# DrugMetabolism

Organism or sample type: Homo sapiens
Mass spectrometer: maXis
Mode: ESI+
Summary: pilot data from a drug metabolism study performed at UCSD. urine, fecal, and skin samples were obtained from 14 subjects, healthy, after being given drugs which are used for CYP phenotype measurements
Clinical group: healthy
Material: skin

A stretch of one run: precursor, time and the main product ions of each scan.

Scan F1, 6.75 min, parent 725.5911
strong (>30%): 725.5906
medium (5-30%): 723.5721
weak (<5%): 722.5643 117.0885 664.4632 663.4487 607.3880 721.5540 722.6393 233.1690 283.2619 307.2564 665.4609 284.2607 551.3356 175.1344 721.6307 723.4418 439.1998 412.3588 495.2562 723.4991 133.0853 685.4341 177.1133 193.1585 297.2834 293.1683

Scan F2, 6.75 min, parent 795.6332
strong (>30%): 795.6323
medium (5-30%): 227.2011
weak (<5%): 283.2655 309.2767 284.2663 310.2752 792.6777 359.2782 735.5986 793.6072 228.2041 89.0550 465.3857 791.6847 291.2220 793.5546 351.2103 497.0125 117.0903 513.3795 628.8222 467.3140 384.2877 438.2732 709.5102 777.6472 123.0467 735.5475

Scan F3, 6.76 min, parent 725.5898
strong (>30%): 725.5907
medium (5-30%): 723.5724
weak (<5%): 722.5634 663.4548 721.5720 117.0873 664.4701 175.1327 233.1731 723.6368 309.2743 551.3326 307.2596 283.2514 99.0768 284.2667 608.3993 723.4594 411.3636 108.0829 159.1397 412.3745 495.2646 607.3903 481.2304 665.4709 398.3536 327.0952

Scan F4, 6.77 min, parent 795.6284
strong (>30%): 795.6318
medium (5-30%): 227.1999 283.2627
weak (<5%): 310.2770 309.2779 792.6783 791.6637 793.5858 133.0845 228.2066 284.2739 117.0880 359.2803 735.5903 791.5887 553.4000 310.2458 736.6143 101.0930 415.2476 793.6491 325.2258 99.0409 175.1496 143.1025 793.5350 792.6087 311.2551

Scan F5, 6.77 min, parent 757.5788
strong (>30%): 757.5820
medium (5-30%): 755.6037
weak (<5%): 754.6179 753.6147 467.3066 101.0919 411.3627 267.1849 553.3677 233.1743 380.7491 525.3550 739.5824 293.2103 281.2502 299.1930 117.0899 227.1958 737.5044 525.8505 215.1396 337.1063 424.3819 409.7654 554.3790 495.3842 755.3703 438.2860

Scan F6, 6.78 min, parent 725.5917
strong (>30%): 725.5896
medium (5-30%): 723.5720
weak (<5%): 722.5582 663.4514 309.2763 108.0806 664.4472 722.6373 607.3895 397.3905 608.4039 721.5505 281.2512 284.2658 283.2572 541.4011 284.2258 411.3697 175.1344 309.2433 723.1578 412.3481 313.2787

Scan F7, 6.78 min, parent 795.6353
strong (>30%): 795.6312
medium (5-30%): 227.2016
weak (<5%): 283.2627 309.2820 791.6851 792.6658 284.2643 310.2802 735.5968 157.1210 793.5666 175.1285 267.1572 228.2062 793.6536 791.5684 206.1489 117.0917 737.6147 734.0277 582.8690 397.3540 316.3025 554.3840 613.3396 281.1428 621.4223 240.2039

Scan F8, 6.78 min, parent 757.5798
strong (>30%): 757.5797
medium (5-30%): 755.5971
weak (<5%): 753.6138 117.0870 496.3250 754.6191 755.5051 467.3059 227.1996 411.3588 283.2616 215.1528 101.0904 175.1326 699.9708 754.5334 244.1642 247.8258 379.2450 553.3876 447.2980 505.3413 554.3693 737.5063 438.2910 186.1227 307.2599 554.8835

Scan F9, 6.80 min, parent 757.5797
strong (>30%): 757.5808
medium (5-30%): 754.6193 755.6052
weak (<5%): 753.6234 496.3229 753.5908 505.3245 175.1355 411.3623 331.2233 409.2633 447.2957 215.1438 228.8119 186.1259 99.0757 412.3724 227.1987 228.2128 321.2022 233.1751 321.2821 380.2438 497.3231 407.3678 445.2205 217.1018 554.8712

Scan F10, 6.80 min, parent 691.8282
strong (>30%): 227.2002 117.0872 166.1252 215.1460 175.1284 137.1047 108.0825 99.0760
medium (5-30%): 447.2890 309.2771 115.0738 505.3369 157.1193 87.0402 195.1444 233.1762 81.0256 206.1381 228.2025 389.2555 259.8463 689.5219 186.1256 244.1662 157.1040 426.2898 680.4588 679.4660

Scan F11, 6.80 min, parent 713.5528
strong (>30%): 713.5527
medium (5-30%): 711.5633
weak (<5%): 710.6096 710.5619 283.2474 710.4600 231.1576 711.4637 710.8015 710.1987 709.5580 317.8915 389.2423 309.2726 710.5189 423.3503 81.0325 214.1335 279.8432 137.1084 175.1283 687.4807 115.0767 141.1611 215.1662 117.0871 179.1402 246.0957

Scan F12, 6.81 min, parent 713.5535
strong (>30%): 713.5545
medium (5-30%): 711.5593
weak (<5%): 117.0871 711.4849 711.1381 228.2028 233.1728 710.4672 710.8061 195.1391 137.1038 204.1441 710.5746 108.0847 157.1164 302.2101 309.2794 679.4652 572.0842 564.3847 427.3514 101.0917 505.3433 273.1853 447.2980 448.2946 160.0940 195.8048

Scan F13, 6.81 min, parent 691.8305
strong (>30%): 227.2004 117.0879 108.0826 233.1730 175.1320 137.1043 115.0725 166.1268 215.1467
medium (5-30%): 99.0755 228.2026 291.2209 447.2926 195.1450 87.0399 563.3699 235.1599 157.1201 195.7990 389.2500 679.4577 224.1698 505.3336 196.1366 302.7105 621.4164 186.1221 302.2042

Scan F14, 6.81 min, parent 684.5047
strong (>30%): 175.1313 681.5634 117.0872 233.1730 682.5646 137.1038 108.0808 99.0777
medium (5-30%): 166.1256 101.0919 115.0731 157.1219 176.1342 483.3575 309.2787 349.2554 87.0396 680.5446 204.1528 307.2616 291.2202 158.1240 133.0831 224.1694 159.1419 599.4408 251.1818 311.2922

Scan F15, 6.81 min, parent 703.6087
strong (>30%): 283.2638
medium (5-30%): 365.1355 284.2657 227.1986 117.0883 701.5547 137.1059 175.1292 701.4947
weak (<5%): 108.0816 700.5493 234.1805 281.2451 285.2701 248.1668 409.7708 195.1491 233.1561 467.3124 215.1391 166.1241 309.2811 495.3314 366.1445 700.6452 85.0949 522.4177 291.1559

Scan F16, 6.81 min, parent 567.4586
strong (>30%): 567.4575
medium (5-30%): 175.1327 282.2756 117.0868 115.0728 565.4807 233.1781
weak (<5%): 87.0395 564.4611 411.3658 137.1012 564.3880 108.0802 118.0901 178.1210 293.1391 565.4107 166.1219 397.3474 265.2132 531.4115 157.1175 387.3292 327.3357 310.2960 564.5134 183.1002 201.1178

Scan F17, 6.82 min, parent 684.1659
strong (>30%): 681.5624 117.0878 108.0813 175.1325 233.1734 682.5669
medium (5-30%): 115.0718 166.1258 137.1053 99.0772 101.0920 680.5521 87.0379 118.0895 157.1177 541.4026 291.2162 195.1485 349.2606 425.3105 657.4879 176.1344 135.0972 262.1855 407.3050 367.1446 367.2737 133.0818

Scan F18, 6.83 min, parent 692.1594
strong (>30%): 227.2004 175.1304
medium (5-30%): 117.0864 108.0822 137.1036 166.1273 233.1727 195.1467 157.1198 186.1206 563.3759 283.2659 215.1479 195.8005 447.2929 505.3317 273.1893 99.0789 621.4208 228.2050 689.5187 101.0930 251.1833 690.5153
weak (<5%): 115.0731 185.1182 224.1678 196.1337

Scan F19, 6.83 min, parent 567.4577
strong (>30%): 567.4603
medium (5-30%): 565.4765 564.5063 108.0811 117.0872
weak (<5%): 115.0721 99.0770 550.5229 165.1320 87.0387 175.1422 565.5704 565.9139 545.3650 166.1279 224.1731 81.0654 327.3499 170.1925 191.1800 452.2306 327.1063 326.1114 301.3086 306.3105 550.4786 93.0654 118.0893

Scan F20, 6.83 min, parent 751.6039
strong (>30%): 751.6046 227.2001
medium (5-30%): 283.2641 175.1317 137.1038 117.0912 186.1221 233.1752 291.2143 284.2639 108.0815 215.1472 195.1526 411.3658
weak (<5%): 166.1238 115.0722 691.5690 679.4577 195.8060 749.5983 244.1623 228.2059 447.3173 749.5630 176.7880 438.2925 563.3798 87.0402

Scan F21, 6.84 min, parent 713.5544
strong (>30%): 713.5528
medium (5-30%): 711.5768
weak (<5%): 117.0878 227.2009 710.6080 710.4662 710.5475 710.1313 175.1271 137.1050 233.1725 115.0731 228.2037 323.2538 318.2248 99.0770 710.7983 411.3651 195.1505 291.2187 563.3785 108.0813 166.1244 456.3158 505.3177 389.2663 157.1015 711.4564

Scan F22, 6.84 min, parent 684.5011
strong (>30%): 681.5659 117.0875 175.1319 682.5693
medium (5-30%): 108.0828 115.0733 137.1050 233.1755 157.1189 166.1254 291.2127 87.0390 349.2616 366.1426 204.1536 101.0911 541.3915 176.1343 283.2541 309.2812 234.1777 173.1517 99.0755 224.1690 307.2601
weak (<5%): 367.2657 682.4947 195.1418

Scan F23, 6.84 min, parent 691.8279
strong (>30%): 227.1989 108.0821 117.0872 175.1306 186.1215
medium (5-30%): 166.1260 228.2040 137.1028 195.8031 233.1750 389.2544 283.2607 234.1769 215.1466 115.0721 291.2191 157.1190 87.0397 505.3306 255.2326 101.0922 253.8463 447.2996 273.1917 99.0777 564.3808 621.4230 259.8512

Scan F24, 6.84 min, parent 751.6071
strong (>30%): 751.6069
medium (5-30%): 227.1987 283.2637 117.0876 108.0811 137.1032 215.1436 166.1264 284.2689 233.1724
weak (<5%): 101.0939 175.1304 273.1887 302.2054 186.1223 195.1439 99.0752 411.3699 244.1648 749.5955 291.2179 691.5677 389.2592 447.2881 279.2053 309.2820 234.1785 195.8031

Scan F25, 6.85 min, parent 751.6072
strong (>30%): 751.6066
medium (5-30%): 227.1996 283.2624 117.0869 175.1301 233.1741 108.0830
weak (<5%): 166.1248 99.0781 215.1490 273.1835 284.2659 563.3729 137.1034 749.5048 115.0745 186.1218 157.1186 749.5435 195.1466 679.4507 157.0994 244.1647 159.1341 309.2787 235.1614 228.2020 738.5015

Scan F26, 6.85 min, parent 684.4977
strong (>30%): 681.5658 682.5676 175.1318 117.0879 108.0809
medium (5-30%): 137.1029 115.0714 87.0393 233.1732 99.0767 291.2169 176.1365 101.0922 195.1488 309.2749 157.1200 349.2578 166.1266
weak (<5%): 541.3980 367.2693 215.1675 262.1974 366.1390 204.1551 191.1340 118.0928 599.4413 89.0549

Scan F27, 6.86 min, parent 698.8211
strong (>30%): 283.2632
medium (5-30%): 621.4129 695.5415 467.3197 496.8240 247.8239 380.2441 505.3416 284.2696 438.2909 439.2927 283.2052 389.2524 409.2628 215.1488 696.5437 525.8533 695.5887 525.3506 447.2907 679.4645 186.1221 101.0920 228.8048 273.1778 438.7868 680.6237 117.0881

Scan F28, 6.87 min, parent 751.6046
strong (>30%): 751.6062
medium (5-30%): 227.1999 117.0879 283.2639
weak (<5%): 175.1291 99.0753 137.1031 108.0838 233.1745 195.7998 157.1190 166.1278 302.2045 737.5195 284.2698 228.2064 215.1458 749.5968 101.0938 291.2141 195.1503 224.1671 438.2993 115.0707 447.2838 235.1579 273.8646 186.1233

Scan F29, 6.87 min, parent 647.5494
strong (>30%): 227.1999
medium (5-30%): 337.1075 228.2002 645.5005 309.2803 85.0990 269.2498 359.2776 283.2665 295.2615
weak (<5%): 338.1082 465.3476 176.1511 614.0114 175.1316 589.4785 368.1965 85.0858 176.0726 343.1131 152.1513 284.2669 388.2491 414.3891 175.1035 241.2015 371.2014 415.3633

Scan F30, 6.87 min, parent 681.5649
strong (>30%): 681.5640 365.1369 175.1309 108.0820
medium (5-30%): 679.5483 117.0875 166.1261 337.1036 233.1741 87.0401 366.1375 678.5414 291.2189 137.1026 204.1517 157.1212 99.0768
weak (<5%): 309.2816 79.0587 118.0902 101.0915 173.1140 115.0706 364.2474 224.1700 481.3366 284.2640 146.1101

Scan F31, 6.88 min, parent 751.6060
strong (>30%): 751.6046
medium (5-30%): 227.1974 117.0875
weak (<5%): 283.2674 175.1278 166.1261 233.1771 115.0727 309.2798 273.1877 137.1052 186.1223 389.2569 87.0390 157.1217 679.4598 195.1504 409.2718 621.4175 284.2657 108.0820 749.5537 215.1469 447.2970 176.1325 484.3282 101.0904 253.8534

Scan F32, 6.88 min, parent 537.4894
strong (>30%): 537.4871
medium (5-30%): 282.2791 262.2489 263.2404 97.0969 83.0820 518.4984 299.3020 239.2371
weak (<5%): 147.1110 245.2302 283.2918 165.1152 95.0787 519.4825 422.5023 535.3215 408.7914 519.3906 291.1674 119.0823 214.9948 518.4648 151.1028 489.8082 534.3929 152.1542 352.4078

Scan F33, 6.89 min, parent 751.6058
strong (>30%): 751.6050
medium (5-30%): 117.0873
weak (<5%): 215.1465 108.0824 233.1764 227.1986 157.1161 175.1339 195.1482 166.1232 273.1839 195.8031 284.2682 283.2643 115.0720 267.1787 291.2200 309.2789 137.1060 748.6523 99.0764 310.2825 389.2521 505.3324 679.4615 506.3376 264.1826 259.8481

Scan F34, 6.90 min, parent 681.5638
strong (>30%): 681.5633 365.1354
medium (5-30%): 117.0880 337.1035 108.0828 175.1306 233.1734 679.5424 166.1266 137.1046
weak (<5%): 366.1360 115.0713 157.1217 338.1076 195.1478 176.1315 204.1508 367.2696 679.4555 291.2180 224.1695 87.0383 289.1905 400.3159 99.0750 101.0939 273.2097 157.1002

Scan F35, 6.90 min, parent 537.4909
strong (>30%): 537.4874
medium (5-30%): 263.2330 262.2522 299.3054 489.8083 257.2450 519.4991 165.1618 217.1905 149.1293 282.2793 245.2141 113.1304 151.1124 213.1497 181.1604 165.1325 221.2113 283.2280 518.4896 152.1120 369.3671 163.1481 308.2514 281.2944
weak (<5%): 399.3670 535.2955 85.0970

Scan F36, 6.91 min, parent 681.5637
strong (>30%): 681.5641
medium (5-30%): 117.0869 365.1378 175.1306 108.0821 337.1045 137.1058 679.5477 101.0931
weak (<5%): 366.1376 233.1755 166.1247 291.2150 115.0709 195.1475 118.0914 157.1197 204.1520 87.0365 99.0756 599.4379 678.5413 262.1947 338.1064 367.2647 407.2955 679.4583 309.2165

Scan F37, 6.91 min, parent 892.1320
strong (>30%): 244.1687 117.0888 563.3732 273.1863 186.1225 331.2264 888.1003 889.1001 157.1010 215.1439 621.4163 505.3429 447.2910 795.5471 175.1340 302.2080 206.1382 291.2184 679.4509 389.2442 101.0953 888.5981 233.1729 157.1202 737.4965 506.3411
medium (5-30%): 407.2969 360.2522

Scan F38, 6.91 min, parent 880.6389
strong (>30%): 175.1311 117.0870 233.1749 157.1211 115.0718 99.0754
medium (5-30%): 108.0810 262.1977 195.1454 204.1513 309.2812 87.0390 425.3112 349.2541 320.7388 173.1143 291.2143 101.0927 465.3513 166.1333 310.2841 878.6795 407.3118 137.1032 229.1483 287.1855 217.1040 251.1856

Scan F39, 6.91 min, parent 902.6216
strong (>30%): 902.6225
medium (5-30%): 900.6512 899.6807 621.4176 900.1459
weak (<5%): 679.4637 505.3438 157.0997 389.2496 175.1302 244.1749 447.2959 898.7088 622.4210 891.6547 429.2811 129.0614 173.1374 186.1199 243.1528 310.7023 286.1071 291.2170 609.8596 159.1375 255.2307 257.2363 281.2511

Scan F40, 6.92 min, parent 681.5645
strong (>30%): 681.5646
medium (5-30%): 365.1359 117.0879 175.1307 233.1768 108.0827 337.1036
weak (<5%): 166.1248 115.0720 366.1411 157.1219 137.1032 679.5480 291.2204 101.0933 231.1584 204.1550 87.0397 309.2763 367.2733 338.1041 118.0924 99.0784 349.2577 679.4747 234.1830 117.0649 483.3532

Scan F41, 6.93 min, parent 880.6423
strong (>30%): 175.1314 233.1747 117.0872 204.1526 166.1265 137.1042 291.2154 115.0727
medium (5-30%): 262.1954 87.0392 101.0912 349.2560 195.1463 157.1202 75.0409 108.0831 99.0776 425.3172 483.3590 541.3920 289.1997 159.1354 320.2420 347.2516 291.7166 657.4736 367.2623 224.1685

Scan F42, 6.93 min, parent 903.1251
strong (>30%): 903.1216
medium (5-30%): 900.6482 900.1423 899.6680
weak (<5%): 901.1537 447.2784 563.3809 186.1207 389.2588 737.4834 99.0768 244.1627 81.0271 679.4546 283.2515 776.6973 561.3850 235.1092 622.4292 233.1739 272.8697 367.2639 738.5237 486.3596 302.2019 349.2557 512.3366 619.4961

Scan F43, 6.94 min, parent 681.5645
strong (>30%): 681.5630
medium (5-30%): 365.1354 337.1029 117.0872 175.1315
weak (<5%): 233.1732 108.0822 166.1265 366.1379 137.1028 679.5472 349.2581 87.0401 679.6003 367.2705 99.0764 157.1224 338.1099 115.0732 195.1457 291.2064 159.1328 284.2682 101.0560 678.6068 231.1658 204.1550 657.4756

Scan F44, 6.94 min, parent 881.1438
strong (>30%): 175.1324 117.0871 233.1746 291.2177 115.0717 166.1256 108.0826 157.1174 204.1537 101.0910
medium (5-30%): 137.1055 349.2569 195.1479 215.1611 367.2708 483.3480 262.1942 291.7206 234.1734 541.3890 159.1292 231.1618 99.0746 217.1037 176.1213 251.1897 378.2810 407.3000

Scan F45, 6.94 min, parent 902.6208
strong (>30%): 902.6225
medium (5-30%): 900.6425 900.1505 215.1451
weak (<5%): 899.7001 899.6591 621.4166 186.1255 389.2676 898.7203 157.1179 273.1871 505.3471 117.0876 175.1288 233.1706 302.2307 115.0695 737.5060 895.7999 679.4649 795.5566 81.0255 314.2021 191.1334 854.5712 790.1846 244.1680

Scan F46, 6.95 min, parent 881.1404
strong (>30%): 175.1317 233.1747 117.0870 115.0717 291.2150 137.1037 108.0822 262.1970 166.1267 204.1543
medium (5-30%): 157.1196 99.0759 349.2570 101.0900 320.2430 234.1825 483.3520 292.2245 425.3145 310.2292 195.1496 309.2254 320.7419 407.2975 217.1029 159.1373 273.2082 541.3979

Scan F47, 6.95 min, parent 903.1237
strong (>30%): 903.1211
medium (5-30%): 900.1417 900.6477 901.6143 901.1351
weak (<5%): 505.3277 233.1745 563.3813 898.7089 621.4249 737.4921 186.1202 244.1690 899.7133 564.3788 899.6406 389.2585 853.5974 235.1619 273.1855 795.5453 117.0883 680.4601 216.1468 447.2908 796.5410 175.1336 331.2351

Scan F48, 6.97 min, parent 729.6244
strong (>30%): 309.2791 726.5938
medium (5-30%): 310.2825 727.5810 725.5934
weak (<5%): 727.4971 311.2822 441.3508 133.0819 547.3873

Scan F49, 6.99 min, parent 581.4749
strong (>30%): 581.4747
medium (5-30%): 579.4942 309.2779 281.2482 299.2579
weak (<5%): 282.2554 563.5004 263.2381 245.2287 179.1381 225.1858 564.5004 300.2650 121.0955 354.3271 217.1169 228.1983 283.2655 339.2132 97.0945 578.4664 577.9227 241.2150 440.3921 320.3333 411.3587 83.0815 211.1651

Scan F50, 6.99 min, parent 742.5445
strong (>30%): 117.0875 175.1313 309.2787 233.1747 739.5640 108.0820
medium (5-30%): 99.0756 137.1048 739.5995 166.1278 195.1454 291.2160 349.2503 115.0741 87.0409 204.1561 483.3557 411.3651 367.2731 433.2985 101.0914 159.1391 323.2562 740.5778 196.1490 283.2589 262.2001 369.2756

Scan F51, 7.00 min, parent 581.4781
strong (>30%): 581.4756
medium (5-30%): 579.4985 281.2468 309.2810
weak (<5%): 299.2539 263.2335 563.5063 300.2620 264.2667 151.1455 319.2968 411.3345 245.2275 329.0910 227.2046 85.0931 193.1566 264.2360 337.2459 411.3609 494.1866 564.5201 282.2554 578.5585 344.3216 433.9569 246.2225 250.1758
